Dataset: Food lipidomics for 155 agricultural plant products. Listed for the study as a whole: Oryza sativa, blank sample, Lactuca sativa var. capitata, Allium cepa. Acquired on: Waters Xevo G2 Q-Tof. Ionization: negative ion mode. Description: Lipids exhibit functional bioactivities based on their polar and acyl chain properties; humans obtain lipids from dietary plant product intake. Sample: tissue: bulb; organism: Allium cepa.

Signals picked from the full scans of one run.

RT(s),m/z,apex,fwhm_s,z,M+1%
426,694.4565,5.0e2,4,-,-
426,697.4803,3.7e2,2,-,-
426,737.4340,2.4e2,2,-,-
426,651.5039,2.4e2,3,-,-
426,159.9777,1.8e2,4,-,-
426,696.4516,4.1e2,2,-,-
426,844.6141,1.9e2,3,-,-
427,792.4042,3.6e2,2,-,-
427,257.8205,2.1e2,2,-,-
427,678.5255,5.7e2,1,-,-
427,697.4686,4.4e2,2,-,-
427,732.4474,2.6e2,2,-,-
427,872.6430,2.1e2,3,-,-
427,182.8304,1.9e2,1,-,-
427,219.8459,4.7e2,2,-,-
427,1160.8036,2.3e2,2,-,-
427,1447.9468,3.2e2,5,-,-
428,1448.9708,4.1e2,2,-,-
428,937.5435,2.3e2,3,-,-
428,616.5446,5.3e2,3,-,-
428,101.9318,2.3e2,2,-,-
428,493.4999,1.8e2,2,-,-
428,142.8821,2.9e2,9,-,-
428,696.4634,4.7e2,2,-,-
428,789.4009,3.6e2,4,-,-
428,776.4120,2.1e2,2,-,-
429,937.5267,1.9e2,2,-,-
429,1447.9487,5.4e2,2,-,-
429,692.4329,2.6e2,2,-,-
429,134.8937,2.2e2,1,-,-
429,221.8409,3.5e2,2,-,-
429,673.4840,4.9e2,3,-,-
430,1064.8381,4.6e2,2,-,-
430,1448.9686,3.1e2,5,-,-
430,261.9959,2.0e2,1,-,-
430,1160.8116,4.0e2,1,-,-
430,699.4895,3.4e2,2,-,-
430,195.8158,4.5e2,1,-,-
430,322.7156,5.8e2,3,-,-
430,106.0422,2.9e2,1,-,-
430,1447.9835,2.8e2,1,-,-
431,872.6338,5.6e2,1,-,-
431,187.9395,3.1e2,3,-,-
431,1064.8560,4.8e2,3,1,35
431,112.9857,2.8e2,2,-,-
431,134.0341,2.5e2,4,-,-
431,324.7146,2.4e2,2,-,-
431,755.4286,2.0e2,2,-,-
432,195.8115,4.9e2,3,-,-
432,1064.8305,5.2e2,1,-,-
432,485.2819,2.6e2,3,-,-
433,320.7128,5.1e2,2,-,-
433,120.0574,1.9e2,2,-,-
433,216.9079,1.9e2,2,-,-
433,159.9754,4.5e2,2,-,-
433,101.9335,3.2e2,2,-,-
433,873.6392,2.1e2,2,-,-
433,754.4260,4.6e2,2,-,-
433,324.7082,2.7e2,3,-,-
433,123.0529,2.0e2,2,-,-
434,1088.8543,2.9e2,1,-,-
434,756.4374,2.6e2,2,-,-
434,134.8905,2.4e2,2,-,-
434,767.4204,5.1e2,1,-,-
434,789.3969,2.7e2,2,-,-
434,106.0412,6.1e2,1,-,-
434,1064.8324,5.2e2,2,-,-
434,142.8799,3.0e2,1,-,-
435,261.8869,3.0e2,1,-,-
435,322.7156,5.6e2,2,-,-
435,221.8423,2.2e2,3,-,-
435,630.5346,3.5e2,2,-,-
435,696.4571,2.3e2,3,-,-
435,769.4352,2.2e2,3,-,-
435,137.0097,1.9e2,3,-,-
435,107.0261,1.8e2,2,-,-
436,101.9323,2.1e2,1,-,-
436,699.4978,2.0e2,2,-,-
436,485.2760,1.9e2,2,-,-
436,1448.9678,2.0e2,2,-,-
436,697.4794,5.6e2,3,-,-
436,197.8098,4.4e2,1,-,-
436,754.4418,2.6e2,3,-,-
436,148.0540,2.1e2,2,-,-
437,630.5487,4.8e2,2,-,-
437,672.4584,6.8e2,2,-,-
437,320.7188,3.9e2,3,-,-
437,1062.8261,4.0e2,3,-,-
437,255.8205,3.8e2,2,-,-
437,813.3828,3.7e2,2,-,-
437,791.4283,2.7e2,1,-,-
437,694.4523,5.7e2,2,-,-
438,320.7122,4.0e2,2,-,-
438,199.8059,2.4e2,3,-,-
438,177.9044,2.2e2,2,-,-
438,485.2858,1.8e2,4,-,-
438,144.8797,5.3e2,6,-,-
439,197.8073,6.5e2,2,-,-
439,696.4664,3.1e2,4,-,-
439,219.8466,5.6e2,4,-,-
439,257.8215,2.1e2,3,-,-
439,324.7140,3.0e2,4,-,-
439,767.4316,2.0e2,1,-,-
439,195.8118,4.7e2,6,-,-
440,692.4354,5.9e2,2,-,-
440,221.8387,3.1e2,4,-,-
440,791.4220,2.5e2,2,-,-
440,322.7174,3.7e2,2,-,-
440,870.6087,1.9e2,2,-,-
440,428.6311,3.4e2,3,-,-
441,507.5125,6.7e2,3,-,-
441,767.4166,2.3e2,3,-,-
441,158.9775,5.4e2,2,-,-
441,142.8825,2.8e2,3,-,-
441,124.0540,1.9e2,2,-,-
442,1089.8786,6.8e2,1,-,-
442,508.5199,3.7e2,4,-,-
442,134.0401,3.0e2,2,-,-
442,137.0102,2.3e2,2,-,-
442,219.8462,3.9e2,5,-,-
442,199.8047,2.4e2,3,-,-
442,1077.8503,2.1e2,1,-,-
443,870.6312,2.4e2,4,-,-
443,221.8430,2.1e2,4,-,-
443,197.8061,6.5e2,2,-,-
443,754.4300,2.1e2,2,-,-
444,1092.8824,2.2e2,4,-,-
444,789.4084,2.0e2,2,-,-
444,120.0559,4.0e2,2,-,-
444,1066.8611,3.2e2,2,-,-
444,261.8901,1.9e2,2,-,-
445,199.8003,3.8e2,3,-,-
445,144.8835,3.5e2,4,-,-
445,106.0410,2.3e2,4,-,-
445,142.8829,4.1e2,4,-,-
445,257.8153,2.3e2,2,-,-
446,197.8033,4.7e2,2,-,-
446,134.0353,2.4e2,1,-,-
446,789.3968,2.1e2,6,-,-
446,659.4994,3.1e2,2,-,-
446,696.4682,3.8e2,3,-,-
446,698.4788,3.3e2,1,-,-
447,694.4546,4.7e2,4,-,-
447,144.8796,3.5e2,2,-,-
447,737.4361,2.5e2,3,-,-
447,669.5824,2.1e2,3,-,-
447,692.4400,3.7e2,4,-,-
447,697.4799,3.5e2,4,-,-
447,695.4596,5.9e2,10,-,-
447,199.8068,2.7e2,2,-,-
448,219.8473,4.0e2,2,-,-
448,195.8133,3.3e2,2,-,-
448,221.8425,3.7e2,2,-,-
449,231.9255,6.0e2,1,-,-
449,643.5614,5.3e2,3,-,-
449,134.0333,5.0e2,1,-,-
449,322.7150,4.7e2,4,-,-
449,144.8825,4.3e2,6,-,-
451,643.5709,4.7e2,4,-,-
451,199.8062,2.9e2,2,-,-
451,106.0401,2.6e2,2,-,-
451,110.0412,2.1e2,3,-,-
451,943.7469,1.9e2,1,-,-
451,697.4625,3.2e2,2,-,-
451,754.4357,2.3e2,3,-,-
451,672.4619,2.6e2,2,-,-
451,1190.8403,1.8e2,2,-,-
451,197.8093,6.3e2,5,-,-
451,101.9340,3.7e2,3,-,-
451,219.8437,3.2e2,3,-,-
451,1159.8596,2.4e2,1,-,-
452,694.4511,4.4e2,2,-,-
452,791.4147,2.1e2,2,-,-
452,120.0567,2.0e2,4,-,-
452,195.8114,4.9e2,4,-,-
452,1189.8403,4.2e2,2,-,-
452,187.9359,3.4e2,2,-,-
453,109.0385,6.9e2,3,-,-
453,695.4689,5.6e2,5,1,38
453,943.7512,2.7e2,1,-,-
453,601.5535,3.6e2,3,-,-
453,159.9769,2.0e2,7,-,-
453,673.4700,5.4e2,2,-,-
453,697.4791,4.0e2,5,-,-
453,732.4463,2.4e2,2,-,-
454,221.8430,3.1e2,7,-,-
454,257.8201,2.0e2,3,-,-
454,144.8840,4.7e2,2,-,-
454,672.4650,5.2e2,2,-,-
454,1093.8873,4.5e2,6,-,-
454,1190.8244,2.0e2,3,-,-
455,146.8778,1.8e2,4,-,-
455,1211.8138,2.3e2,2,-,-
455,694.4691,2.9e2,2,-,-
456,199.8046,4.1e2,5,-,-
456,255.8207,3.4e2,1,-,-
456,1449.9971,2.1e2,3,-,-
456,127.0493,2.0e2,2,-,-
457,693.4328,6.2e2,2,-,-
457,231.9324,2.1e2,2,-,-
